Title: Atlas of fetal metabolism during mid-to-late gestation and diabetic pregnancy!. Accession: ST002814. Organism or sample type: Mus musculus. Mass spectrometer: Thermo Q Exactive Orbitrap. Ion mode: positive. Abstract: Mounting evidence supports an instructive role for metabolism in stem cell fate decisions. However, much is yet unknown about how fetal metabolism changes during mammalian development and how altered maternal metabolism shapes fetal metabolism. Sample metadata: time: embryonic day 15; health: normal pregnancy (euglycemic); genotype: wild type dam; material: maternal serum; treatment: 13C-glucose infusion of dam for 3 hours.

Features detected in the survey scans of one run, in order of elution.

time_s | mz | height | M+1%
1313 | 379.898 | 7.1e3 | -
1313 | 81.017 | 7.1e3 | -
1313 | 171.172 | 6.1e3 | -
1313 | 447.924 | 5.9e3 | -
1313 | 445.053 | 5.9e3 | -
1313 | 253.966 | 5.9e3 | -
1313 | 315.079 | 5.6e3 | -
1313 | 188.024 | 5.2e3 | -
1313 | 690.793 | 5.2e3 | -
1313 | 254.063 | 4.9e3 | -
1313 | 336.951 | 4.9e3 | -
1313 | 124.039 | 4.6e3 | -
1313 | 353.924 | 4.2e3 | -
1317 | 174.000 | 4.8e4 | -
1317 | 212.129 | 4.6e4 | -
1317 | 331.943 | 8.1e3 | -
1317 | 187.096 | 5.3e3 | -
1317 | 188.164 | 4.3e3 | -
1317 | 101.071 | 3.7e3 | -
1320 | 195.982 | 5.5e4 | -
1320 | 282.924 | 1.1e4 | -
1320 | 252.990 | 6.0e3 | -
1324 | 257.152 | 5.3e4 | -
1324 | 156.002 | 2.0e4 | -
1324 | 198.097 | 1.8e4 | -
1324 | 95.040 | 1.6e4 | -
1324 | 164.024 | 6.3e3 | -
1324 | 181.122 | 4.9e3 | -
1324 | 186.106 | 3.8e3 | -
1327 | 251.977 | 4.0e4 | -
1327 | 178.968 | 2.1e4 | -
1327 | 196.966 | 1.9e4 | -
1327 | 139.029 | 1.3e4 | -
1327 | 450.009 | 9.9e3 | -
1327 | 415.912 | 4.8e3 | -
1327 | 198.112 | 4.6e3 | -
1327 | 95.061 | 3.9e3 | -
1331 | 260.942 | 8.2e3 | -
1331 | 202.107 | 6.7e3 | -
1331 | 347.965 | 6.1e3 | -
1331 | 169.085 | 5.2e3 | -
1331 | 175.989 | 5.0e3 | -
1331 | 178.956 | 4.5e3 | -
1331 | 331.001 | 4.1e3 | -
1334 | 199.980 | 1.7e4 | -
1334 | 251.992 | 7.9e3 | -
1334 | 268.103 | 5.9e3 | -
1338 | 212.011 | 3.2e4 | -
1338 | 121.019 | 3.1e4 | -
1338 | 212.174 | 2.5e4 | -
1338 | 212.052 | 1.2e4 | -
1338 | 212.069 | 6.2e3 | -
1338 | 111.080 | 4.5e3 | -
1338 | 186.123 | 4.4e3 | -
1341 | 200.932 | 1.4e4 | -
1341 | 162.045 | 1.4e4 | -
1341 | 347.980 | 1.2e4 | -
1341 | 471.882 | 8.8e3 | -
1341 | 334.960 | 7.4e3 | -
1341 | 437.894 | 7.2e3 | -
1341 | 143.070 | 5.6e3 | -
1341 | 466.926 | 5.3e3 | -
1341 | 288.195 | 5.1e3 | -
1341 | 216.195 | 3.6e3 | -
1344 | 269.004 | 3.6e4 | -
1344 | 142.005 | 2.9e4 | -
1344 | 275.956 | 7.6e3 | -
1344 | 462.144 | 6.8e3 | -
1344 | 200.950 | 6.6e3 | -
1344 | 298.958 | 6.2e3 | -
1344 | 96.024 | 5.6e3 | -
1344 | 332.052 | 5.5e3 | -
1344 | 380.897 | 5.3e3 | -
1344 | 176.128 | 4.6e3 | -
1344 | 232.117 | 4.5e3 | -
1348 | 191.027 | 8.5e3 | -
1348 | 159.101 | 5.3e3 | -
1348 | 156.945 | 5.0e3 | -
1348 | 376.937 | 4.9e3 | -
1348 | 110.060 | 4.3e3 | -
1348 | 119.085 | 4.0e3 | -
1351 | 308.998 | 7.3e3 | -
1351 | 129.091 | 6.8e3 | -
1351 | 136.105 | 4.2e3 | -
1354 | 135.066 | 2.2e4 | -
1354 | 295.966 | 6.1e3 | -
1358 | 212.115 | 1.1e4 | -
1358 | 182.028 | 8.4e3 | -
1358 | 196.117 | 5.0e3 | -
1358 | 284.294 | 4.7e3 | -
1358 | 279.092 | 4.4e3 | -
1361 | 160.901 | 5.2e3 | -
1365 | 212.033 | 2.0e4 | -
1365 | 126.052 | 2.0e4 | -
1365 | 296.050 | 1.6e4 | -
1365 | 150.076 | 7.0e3 | -
1365 | 362.022 | 6.9e3 | -
1368 | 256.058 | 5.9e4 | -
1368 | 166.974 | 1.7e4 | -
1368 | 340.040 | 1.2e4 | -
